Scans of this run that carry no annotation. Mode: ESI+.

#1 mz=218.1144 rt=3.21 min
  76.0205|9
  81.0583|11
  95.0843|23
  110.9750|9
  116.0346|14
  117.0750|12
  125.0948|14
  128.9538|12
  130.0742|9
  134.9277|12
  141.0866|7
  142.0511|13
  143.0547|10
  146.0926|10
  152.9725|16
  171.0047|9
  171.0825|16
  178.9679|10
  181.1257|22
  192.0136|13
  192.0582|9
  192.9785|13
  195.0486|6
  199.0968|14
  201.0913|14
  201.1116|11
  202.1163|9
  218.1179|100

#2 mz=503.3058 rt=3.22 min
  84.0796|17
  87.0450|36
  89.0585|82
  107.0663|16
  133.0863|94
  134.0871|15
  177.1135|73
  191.1305|20
  198.8993|13
  199.0113|19
  203.0365|14
  205.0894|13
  221.1384|37
  237.0415|16
  272.1814|16
  287.1024|15
  291.0038|13
  295.2026|15
  298.8911|16
  306.9157|14
  327.0595|15
  328.2000|15
  347.9283|18
  353.0937|15
  392.8731|15
  443.1205|16
  464.3185|17
  503.3072|100

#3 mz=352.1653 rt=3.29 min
  120.0795|100
  121.0832|8
  130.0642|6
  146.0590|17
  175.0848|4
  188.0701|35
  189.0765|8
  205.0972|72
  206.0988|9
  352.1672|69

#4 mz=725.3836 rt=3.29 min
  86.0963|7
  158.1159|4
  159.0884|12
  167.0922|7
  169.0761|5
  173.1302|8
  195.0872|5
  239.1145|9
  274.1295|5
  296.1518|5
  323.1825|6
  332.2163|5
  378.1883|5
  393.2177|5
  402.7179|5
  430.2213|7
  437.2303|5
  467.7493|5
  474.2003|4
  480.7456|14
  515.2533|6
  516.7628|4
  559.7767|5
  603.7911|7
  645.3503|9
  646.3670|4
  722.3422|6
  725.3832|100

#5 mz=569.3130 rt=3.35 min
  86.0955|7
  124.0056|4
  132.1054|6
  157.0487|4
  159.0878|11
  168.0823|4
  237.0038|3
  244.0860|3
  251.0459|4
  294.1443|4
  294.1671|3
  309.1218|4
  309.1750|4
  313.0616|3
  325.1951|5
  347.7009|3
  386.1623|4
  391.0848|4
  395.2130|6
  395.7191|4
  402.2730|4
  458.0446|6
  477.5585|4
  489.1771|4
  506.7538|5
  519.7588|5
  567.5078|4
  569.3159|100

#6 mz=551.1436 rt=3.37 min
  104.0526|17
  129.1017|30
  176.0927|16
  177.1138|18
  179.0666|16
  187.0382|28
  197.0504|27
  205.0493|21
  233.0519|55
  234.0443|20
  243.0529|15
  251.0612|56
  252.0633|31
  267.0317|17
  269.0699|72
  279.0821|21
  295.0505|59
  306.6736|23
  313.0602|45
  321.9272|18
  436.1843|15
  471.1408|25
  476.0597|15
  483.9199|16
  515.1277|100
  516.1205|48
  533.1352|51
  539.0182|17

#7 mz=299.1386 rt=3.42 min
  90.9260|6
  93.0840|6
  98.9858|6
  118.0894|5
  152.0571|6
  160.9948|5
  171.0772|6
  180.0835|6
  184.8669|8
  195.0442|5
  210.0761|6
  211.1250|15
  212.1321|11
  222.1090|6
  224.9325|5
  225.0976|11
  234.1219|6
  238.1130|6
  239.1237|5
  239.2480|6
  248.0943|6
  256.1225|5
  258.0751|5
  259.1639|6
  267.7817|5
  269.1167|6
  271.1399|14
  299.1400|100

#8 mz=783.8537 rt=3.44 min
  86.0970|35
  126.0322|22
  129.1012|100
  137.0841|21
  139.1238|18
  145.0456|16
  185.1198|18
  213.0895|29
  230.1183|18
  240.1368|21
  251.0641|16
  336.1128|22
  344.1262|22
  440.1620|19
  457.1962|18
  477.1479|25
  486.1991|19
  516.2188|16
  546.1989|22
  549.7849|21
  579.9075|16
  587.2400|22
  603.9438|17
  628.9502|21
  635.0110|21
  716.6497|17
  779.3680|18
  783.8533|84

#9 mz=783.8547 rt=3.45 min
  85.0878|15
  120.0819|15
  129.0823|9
  129.1036|65
  147.9536|11
  183.9520|13
  212.0955|10
  213.0851|18
  222.1226|11
  226.1174|33
  240.1330|15
  242.1428|10
  243.1331|13
  277.1425|11
  299.1420|14
  327.0229|10
  352.0600|13
  355.1581|10
  355.9219|10
  394.9899|12
  415.1707|20
  456.1874|12
  457.9959|12
  540.2352|19
  725.9555|10
  729.2863|12
  776.3342|10
  783.8490|100

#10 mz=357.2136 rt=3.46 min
  106.0657|19
  119.0741|18
  121.0589|19
  124.1086|16
  143.0906|26
  145.0473|17
  159.0645|40
  171.0794|42
  202.1118|19
  216.0930|16
  216.1221|45
  217.1438|23
  221.0155|24
  234.0680|16
  246.0890|22
  250.1523|70
  251.0403|86
  253.0603|21
  261.0528|19
  268.1017|22
  270.0988|16
  271.1198|18
  277.0099|21
  278.1475|15
  297.0422|23
  299.1489|17
  342.1459|17
  357.2174|100

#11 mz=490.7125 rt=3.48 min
  110.0709|36
  130.0697|14
  142.0632|9
  155.0099|14
  158.0846|9
  164.0703|9
  189.1201|10
  197.0372|10
  225.1131|11
  254.0169|9
  276.0793|10
  276.9387|10
  288.1302|14
  296.9960|10
  321.0591|11
  353.0772|10
  361.1940|9
  371.0106|11
  378.1307|11
  389.2424|17
  398.6557|16
  400.9953|9
  402.0225|9
  412.6954|9
  414.1398|11
  434.1541|9
  434.6626|17
  490.7082|100

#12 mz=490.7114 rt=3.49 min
  110.0737|6
  115.0461|4
  159.0882|6
  165.0783|4
  170.0675|5
  171.0802|6
  180.0633|4
  184.0706|6
  211.0962|5
  230.9774|4
  250.0631|5
  269.0591|6
  314.2175|6
  319.1110|7
  325.1345|6
  382.1129|4
  389.1175|5
  389.9115|6
  391.1473|4
  395.0036|4
  410.6602|5
  421.1915|5
  434.1656|11
  437.0768|5
  437.2360|5
  454.1336|4
  466.0706|5
  490.7114|100

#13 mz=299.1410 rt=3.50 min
  103.0362|16
  127.0327|23
  128.9616|15
  129.0567|45
  143.0171|17
  147.0391|19
  147.0616|16
  165.9735|18
  171.0830|44
  172.0830|15
  180.1060|25
  186.1285|17
  197.1300|16
  198.0811|17
  200.0019|16
  211.1261|16
  212.1296|32
  215.0430|19
  225.0457|16
  227.1193|15
  233.0950|21
  234.0450|20
  239.1192|25
  254.1144|18
  257.0120|20
  271.1412|22
  297.2188|22
  299.1404|100

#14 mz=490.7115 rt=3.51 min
  81.0695|11
  136.0738|11
  145.0994|14
  157.0209|16
  165.9898|12
  169.0846|11
  176.0650|16
  184.0741|12
  198.0321|13
  218.0515|15
  235.8850|12
  242.1164|12
  243.0804|11
  283.1108|10
  321.1188|11
  345.1452|11
  356.1278|10
  359.1114|11
  360.8562|16
  370.2673|12
  394.2579|16
  426.6943|13
  435.0686|12
  447.0404|10
  471.2402|11
  482.7101|14
  487.2050|13
  490.7117|100

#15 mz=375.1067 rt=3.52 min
  77.0378|6
  86.0970|7
  104.1097|7
  131.0027|8
  138.0887|7
  171.0819|100
  172.0796|13
  185.8309|6
  187.0941|7
  188.0396|7
  196.0208|6
  208.0841|8
  210.8573|7
  211.0766|25
  213.0896|12
  215.1331|9
  225.0977|6
  229.9934|12
  239.0681|8
  254.8801|6
  267.1057|6
  268.1067|9
  273.0116|7
  277.0565|6
  311.0659|6
  315.0813|6
  343.0092|6
  375.1044|11

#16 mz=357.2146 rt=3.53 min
  99.0449|5
  115.0376|4
  123.1159|10
  143.0943|6
  152.0582|4
  159.0638|4
  171.0810|6
  202.1062|12
  216.1263|15
  250.1543|100
  251.0364|17
  251.1577|7
  284.1911|5
  297.0435|4
  303.1850|4
  357.2170|64

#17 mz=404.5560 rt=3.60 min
  86.0951|100
  87.1000|9
  113.0882|6
  130.0612|12
  132.1015|33
  133.0820|8
  157.0531|7
  157.1069|16
  159.0928|85
  160.0939|8
  164.1248|6
  165.0767|5
  170.0622|8
  196.1521|6
  218.1125|6
  225.1696|24
  246.1076|6
  253.1686|6
  270.1942|7
  274.1667|7
  278.1209|6
  283.1689|15
  289.8885|6
  297.1531|10
  347.6919|7
  350.9135|6
  362.1930|12
  396.2008|7

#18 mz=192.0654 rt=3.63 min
  84.9580|6
  95.0837|7
  99.0032|13
  104.0471|8
  105.0472|9
  113.0319|15
  116.9989|6
  117.0552|7
  120.0482|6
  123.9697|11
  128.0478|19
  129.0523|10
  132.0447|8
  133.9257|10
  135.0399|18
  136.0738|14
  140.9490|7
  141.0770|16
  146.0599|100
  147.0616|32
  149.0862|10
  150.0532|15
  150.9363|12
  167.0187|9
  169.9407|8
  174.0529|34
  175.0666|14
  192.0686|51

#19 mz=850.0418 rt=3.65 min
  129.1037|11
  247.9293|8
  252.9109|8
  299.9287|22
  310.8921|9
  319.9352|10
  331.0189|10
  334.0179|8
  371.0085|14
  411.9415|19
  419.1580|9
  515.3167|11
  516.3643|9
  523.9662|9
  531.2496|10
  541.5350|9
  543.9861|14
  638.8461|8
  646.8188|9
  657.0281|10
  677.1204|9
  680.9216|8
  712.9955|11
  713.7393|9
  775.5524|10
  808.0066|100
  808.9996|15
  810.0214|15

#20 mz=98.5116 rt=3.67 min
  78.0001|20
  81.0472|5
  81.9367|6
  82.9972|9
  87.0035|100
  95.8576|5
  96.0087|45
  96.9169|7
  97.0104|10

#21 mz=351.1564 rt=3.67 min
  89.0586|14
  112.9915|18
  120.0795|13
  129.0603|12
  133.9610|18
  145.0524|13
  147.0546|19
  161.0668|13
  190.0832|43
  191.0774|28
  197.9516|15
  201.0571|15
  205.0953|25
  206.1097|12
  207.1114|32
  221.1358|15
  227.9876|13
  229.0247|12
  239.0870|18
  270.1336|13
  283.1176|16
  308.1537|12
  315.1303|24
  316.9841|18
  319.1389|14
  331.1891|12
  333.1433|22
  351.1575|100

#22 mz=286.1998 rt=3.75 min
  85.0281|72
  86.0298|4
  97.0996|8
  115.0493|3
  129.0758|5
  140.9558|4
  144.0957|6
  144.1107|5
  146.0669|4
  149.0096|3
  160.9908|3
  178.0534|5
  179.1283|4
  183.0302|4
  192.0027|3
  197.0120|3
  215.0600|4
  227.0104|4
  227.1288|27
  243.1488|5
  286.2028|100

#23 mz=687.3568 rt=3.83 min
  110.0737|15
  130.0705|12
  159.0934|37
  207.1096|13
  219.1172|14
  228.0711|13
  246.1107|12
  273.0918|14
  278.1850|13
  341.0539|12
  341.2316|13
  382.6994|17
  384.1599|13
  400.9534|13
  450.2611|24
  475.0145|13
  513.9611|13
  528.5109|13
  533.7532|13
  544.9191|14
  547.1345|14
  558.9821|13
  579.3861|13
  627.3405|14
  678.8679|14
  684.3070|12
  684.6086|13
  687.3550|100

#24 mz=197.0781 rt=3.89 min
  98.9722|5
  107.0840|7
  121.1077|14
  123.0789|6
  124.0535|11
  139.0635|4
  150.0975|5
  154.9840|2
  155.0306|9
  192.9794|5
  197.0795|100

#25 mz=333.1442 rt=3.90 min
  122.0555|8
  138.0529|10
  144.0672|7
  149.0681|8
  157.0727|6
  162.0917|22
  168.0783|6
  174.0886|22
  175.0945|8
  188.0699|15
  188.1042|7
  189.1019|10
  190.1090|7
  191.0793|42
  192.0876|7
  198.0647|7
  216.0998|17
  217.0965|8
  225.0446|6
  230.0779|8
  231.1187|10
  232.1154|10
  233.1249|10
  243.1099|6
  287.1448|8
  315.1209|10
  331.2079|33
  333.1462|100

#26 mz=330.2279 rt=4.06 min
  114.9812|5
  169.0757|6
  185.1039|5
  187.1093|7
  197.0695|23
  197.0940|4
  198.0795|18
  200.0918|6
  202.1081|5
  211.0894|6
  212.0902|8
  213.0988|9
  226.0733|32
  227.0780|6
  229.0932|19
  240.0884|15
  241.0966|62
  242.0997|11
  253.0847|4
  255.1120|20
  261.0879|4
  265.1349|5
  268.1635|4
  283.1071|82
  284.1077|8
  301.1196|100
  310.2004|4
  330.2316|8

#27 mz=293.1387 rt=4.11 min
  106.0667|17
  110.0571|15
  120.0785|18
  124.1095|24
  165.0713|18
  170.9907|18
  196.1095|16
  197.0646|16
  197.1128|15
  211.0927|28
  212.0983|45
  213.1637|16
  225.1013|48
  226.1154|24
  227.1190|41
  249.0750|17
  254.1237|16
  255.1176|30
  258.1407|18
  267.1116|32
  270.1365|19
  271.1437|24
  275.1259|29
  283.1411|38
  285.1257|74
  286.1312|76
  287.1411|31
  293.1393|100

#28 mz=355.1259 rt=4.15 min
  81.0346|4
  81.0682|4
  181.0797|5
  183.1000|5
  202.1063|4
  218.1388|7
  230.1269|5
  263.0877|8
  279.1048|23
  312.0703|4
  320.0848|5
  323.1051|100
  324.1071|17
  336.8492|6
  355.1289|64

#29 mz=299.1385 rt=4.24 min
  85.0299|9
  180.0779|3
  184.0740|4
  197.1035|3
  202.1077|3
  207.0797|3
  211.0893|3
  211.1229|5
  212.1308|4
  224.0890|5
  225.1004|20
  232.9794|3
  237.1142|3
  239.1175|5
  240.1219|8
  241.1445|7
  253.1293|3
  254.1406|5
  255.1176|4
  256.1223|5
  257.1259|5
  271.1452|18
  275.2575|3
  281.1246|3
  282.1093|3
  283.1056|3
  284.1145|4
  299.1402|100

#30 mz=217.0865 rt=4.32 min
  84.9593|5
  93.0721|5
  100.0743|8
  106.0470|9
  128.0602|5
  129.0640|6
  133.9296|4
  139.0580|5
  145.0645|5
  156.1353|10
  158.9718|11
  169.1297|7
  170.1117|7
  171.0331|5
  171.0794|100
  172.0818|17
  181.1286|5
  182.0236|6
  183.0146|8
  184.1278|5
  194.9348|5
  217.0879|28

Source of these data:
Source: Homo sapiens
Instrument: maXis 4G
Preparation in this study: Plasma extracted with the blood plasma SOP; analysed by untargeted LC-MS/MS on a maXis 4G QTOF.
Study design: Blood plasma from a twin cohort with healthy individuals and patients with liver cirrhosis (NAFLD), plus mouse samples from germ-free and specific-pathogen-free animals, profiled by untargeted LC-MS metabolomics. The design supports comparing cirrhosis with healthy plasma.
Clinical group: healthy
Material: blood plasma
Project: Nobel twin study blood plasma
Accession: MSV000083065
